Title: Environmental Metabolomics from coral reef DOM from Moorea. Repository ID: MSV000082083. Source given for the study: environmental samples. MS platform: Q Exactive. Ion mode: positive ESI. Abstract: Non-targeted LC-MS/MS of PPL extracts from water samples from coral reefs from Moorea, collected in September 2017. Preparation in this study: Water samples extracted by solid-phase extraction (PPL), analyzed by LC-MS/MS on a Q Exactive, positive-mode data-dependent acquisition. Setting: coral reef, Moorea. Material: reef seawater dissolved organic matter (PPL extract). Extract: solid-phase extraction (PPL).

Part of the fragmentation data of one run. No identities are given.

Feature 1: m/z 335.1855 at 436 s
质荷比	相对强度
83.0494	24
107.0857	26
109.0650	26
119.0857	32
133.1012	26
157.1014	24
171.1170	28
215.1070	24
243.1379	27
257.1539	32
271.1335	25
271.1694	44
289.1435	25
289.1799	29
299.1644	34
317.1384	34
317.1749	68
335.1849	100

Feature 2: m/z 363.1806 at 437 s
质荷比	相对强度
107.0857	20
119.0858	18
145.1013	17
157.1012	21
187.1126	17
199.1118	18
239.1439	18
257.1536	18
267.1382	18
271.1694	19
281.1543	21
285.1486	23
299.1642	33
317.1753	31
327.1588	18
331.1548	19
345.1700	41
363.1798	100

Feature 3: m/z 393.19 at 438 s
质荷比	相对强度
81.0700	32
107.0858	29
119.0857	39
133.1011	29
157.1018	25
159.1169	30
161.0972	25
171.1170	34
175.1119	27
227.1071	24
255.1386	31
269.1540	35
297.1485	28
315.1590	33
329.1753	30
361.1654	25
375.1804	45
393.1901	100

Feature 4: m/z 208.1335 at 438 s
质荷比	相对强度
84.9599	33
100.0758	9
102.9704	5
120.9810	2
125.9864	6
135.0442	75
143.9970	11
208.1335	100

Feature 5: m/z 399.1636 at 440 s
质荷比	相对强度
81.0701	100
83.0492	65
93.0703	67
95.0492	73
105.0703	87
107.0857	75
109.0650	78
111.0444	92
119.0854	67
121.0650	76
121.1015	86
123.0804	93
131.0858	67
133.1017	85
145.1019	70
173.0968	65
187.1121	76
364.1844	90

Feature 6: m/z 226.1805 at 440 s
质荷比	相对强度
81.0701	27
83.0857	24
93.0700	12
95.0856	24
97.0648	7
97.1012	17
107.0856	21
111.0805	8
121.1012	18
124.1122	9
138.1278	7
163.1483	38
173.1326	10
180.1748	81
181.1588	11
198.1854	10
208.1697	11
226.1804	100

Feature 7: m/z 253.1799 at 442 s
质荷比	相对强度
95.0857	14
105.0701	15
107.0857	16
119.0856	28
121.1014	17
133.1014	26
143.0858	15
147.1170	24
157.1015	21
159.1170	58
161.0963	22
173.1327	44
175.1119	16
199.1483	31
207.1382	15
217.1589	26
235.1696	25
253.1786	100

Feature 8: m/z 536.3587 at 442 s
质荷比	相对强度
81.0337	2
81.0701	4
91.0543	2
93.0702	5
95.0856	2
105.0702	4
109.0652	4
109.1016	2
110.0966	54
121.1019	3
133.1013	3
161.0963	3
430.3341	5
447.3476	2
448.3432	13
500.3398	4
518.3488	16
536.3596	100

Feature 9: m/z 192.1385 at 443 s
质荷比	相对强度
91.0543	3
100.0758	16
119.0493	74
192.1385	100

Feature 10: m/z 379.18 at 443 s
质荷比	相对强度
95.0857	59
105.0700	63
109.0651	61
123.0807	56
133.1015	62
145.1014	58
157.1016	62
171.1167	56
241.1232	65
255.1386	60
283.1330	61
301.1435	64
315.1592	72
333.1700	56
347.1486	58
361.1643	100
361.2033	70
362.1650	58

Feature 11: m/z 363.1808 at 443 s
质荷比	相对强度
95.0855	15
107.0858	16
119.0856	18
133.1012	14
145.1015	13
159.1174	14
243.1382	14
257.1540	15
271.1696	15
281.1537	17
285.1490	21
299.1642	32
303.1595	15
317.1749	23
327.1591	21
331.1545	15
345.1698	48
363.1796	100

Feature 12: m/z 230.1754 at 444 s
质荷比	相对强度
79.0545	3
81.0701	5
83.0857	3
93.0700	7
95.0856	4
97.0649	7
107.0856	8
111.0806	3
111.1170	3
121.1013	3
135.1169	36
145.1013	4
152.1436	20
153.1276	23
163.1120	8
170.1542	7
180.1384	7
198.1491	100

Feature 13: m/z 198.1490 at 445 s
质荷比	相对强度
79.0545	15
81.0702	17
83.0857	10
93.0700	28
95.0856	15
97.0649	19
100.0758	12
107.0857	32
109.1013	11
111.1169	12
114.0915	11
135.1170	82
152.1437	74
153.1276	37
163.1119	10
170.1542	17
180.1386	12
198.1491	100

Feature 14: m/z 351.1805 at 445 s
质荷比	相对强度
107.0856	24
123.0807	23
133.1014	22
145.1012	24
157.1016	22
159.1170	23
171.1167	22
173.0968	20
227.1430	24
231.1385	20
245.1550	21
273.1489	25
287.1643	36
305.1745	28
315.1594	33
333.1698	44
333.2065	24
351.1787	100

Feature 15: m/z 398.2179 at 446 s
质荷比	相对强度
121.1013	31
171.1171	28
177.0910	25
243.1380	27
285.1489	40
299.1644	29
303.1219	26
303.1592	44
317.1753	53
321.1700	38
331.1545	45
335.1859	43
345.1699	59
349.1659	44
363.1425	32
363.1810	100
381.1523	26
381.1918	59

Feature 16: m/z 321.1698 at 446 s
质荷比	相对强度
107.0858	12
109.0650	11
119.0856	12
133.1013	11
145.1013	14
159.1170	11
173.0964	11
187.1119	12
215.1437	12
221.1535	15
243.1383	14
257.1537	15
261.1490	13
275.1646	15
285.1487	14
303.1590	28
303.1953	15
321.1682	100

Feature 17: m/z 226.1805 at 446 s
质荷比	相对强度
81.0703	2
83.0859	3
84.9598	4
95.0857	3
107.0858	3
109.0648	2
110.0967	4
121.1010	1
137.1322	2
138.0914	4
143.9968	2
150.0633	2
162.0076	4
165.1278	2
180.1749	17
198.1854	2
208.1700	50
226.1803	100

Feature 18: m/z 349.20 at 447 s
质荷比	相对强度
107.0856	35
119.0854	32
157.1016	28
159.1169	28
171.1174	26
173.0965	30
201.1273	29
229.1229	38
243.1383	30
257.1545	31
271.1339	28
285.1486	36
285.1850	33
303.1593	32
313.1799	33
331.1537	58
331.1911	49
349.2009	100

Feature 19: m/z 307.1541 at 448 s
质荷比	相对强度
85.0651	36
99.0441	33
107.0855	37
121.1013	34
133.1014	29
145.1013	34
159.1174	38
173.0963	29
187.1124	38
229.1224	41
243.1389	34
247.1325	33
257.1171	30
261.1488	36
271.1682	29
289.1440	41
289.1798	57
307.1532	100

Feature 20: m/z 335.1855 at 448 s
质荷比	相对强度
101.0599	28
107.0858	30
119.0856	25
121.1012	25
133.1012	24
145.1012	28
171.1167	25
173.0963	26
215.1079	24
243.1382	23
257.1539	32
271.1692	43
275.1652	25
289.1798	24
299.1638	39
317.1378	34
317.1753	66
335.1847	100

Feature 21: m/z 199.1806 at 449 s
质荷比	相对强度
83.0858	11
100.0758	79
117.1024	7
199.1807	100

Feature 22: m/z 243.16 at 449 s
质荷比	相对强度
79.0545	8
81.0701	100
85.0650	28
91.0542	15
95.0856	15
97.0651	8
105.0699	13
107.0855	13
109.0652	12
109.1012	16
123.1169	32
133.1012	35
151.1121	20
169.1221	8
183.1015	9
187.1332	22
211.0965	8
243.1594	83

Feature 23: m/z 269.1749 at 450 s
质荷比	相对强度
79.0544	30
81.0701	100
93.0700	83
95.0858	56
97.0649	29
107.0856	70
121.1013	57
131.0855	41
133.1013	33
135.0804	35
135.1172	30
149.0965	35
149.1327	61
159.1170	47
177.0913	37
191.1071	38
209.1158	29
269.1761	39

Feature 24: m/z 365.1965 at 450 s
质荷比	相对强度
93.0701	37
105.0699	38
107.0855	44
121.1011	39
123.0805	39
133.1013	41
145.1017	39
157.1016	37
159.1173	40
173.0962	42
269.1533	40
283.1691	35
287.1640	39
301.1788	50
329.1749	53
347.1487	37
347.1859	75
365.1958	100

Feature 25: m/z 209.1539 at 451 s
质荷比	相对强度
84.9599	10
88.0217	8
93.0700	21
95.0857	7
107.0856	17
121.0650	8
121.1014	19
131.0856	7
133.1012	9
135.0805	7
137.0962	7
149.0963	19
149.1328	19
165.0913	9
180.1148	7
181.1587	14
191.1432	9
209.1539	100

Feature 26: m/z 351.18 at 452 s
质荷比	相对强度
93.0699	29
95.0856	34
107.0853	37
133.1010	32
145.1015	31
157.1017	37
159.1167	29
171.1169	31
191.1067	30
219.1022	32
255.1386	30
259.1694	30
273.1487	38
287.1642	44
315.1584	41
319.1538	32
333.1696	66
351.1794	100

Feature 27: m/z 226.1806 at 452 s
质荷比	相对强度
79.0545	22
81.0701	56
91.0544	13
93.0700	29
95.0856	57
107.0856	44
121.1012	13
124.0759	19
129.0911	100
131.0857	49
142.0864	52
147.1171	17
149.1329	21
163.1486	16
173.1327	99
191.1434	21
209.1536	16
226.1809	21

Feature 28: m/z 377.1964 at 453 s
质荷比	相对强度
81.0700	18
93.0700	19
107.0857	25
109.0650	20
119.0855	25
133.1015	20
135.0805	22
145.1013	19
159.1170	19
169.1016	19
239.1446	22
253.1586	18
271.1697	21
313.1794	24
331.1902	20
341.1756	34
359.1857	49
377.1948	100

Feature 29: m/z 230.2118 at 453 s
质荷比	相对强度
81.0701	27
83.0858	36
93.0700	15
95.0856	42
97.0649	18
97.1013	46
107.0857	24
109.1014	17
111.0806	17
111.1170	15
121.1013	45
125.0962	18
135.1169	31
139.1119	18
177.1640	100
195.1746	56
212.2011	29
230.2121	14

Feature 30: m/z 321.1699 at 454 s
质荷比	相对强度
107.0857	23
109.0648	28
119.0857	24
135.0805	23
145.1013	25
157.1015	24
159.1175	26
161.0963	29
171.1171	24
179.1069	28
187.1117	23
243.1384	30
257.1542	35
261.1490	23
275.1647	26
285.1487	26
303.1587	59
321.1690	100
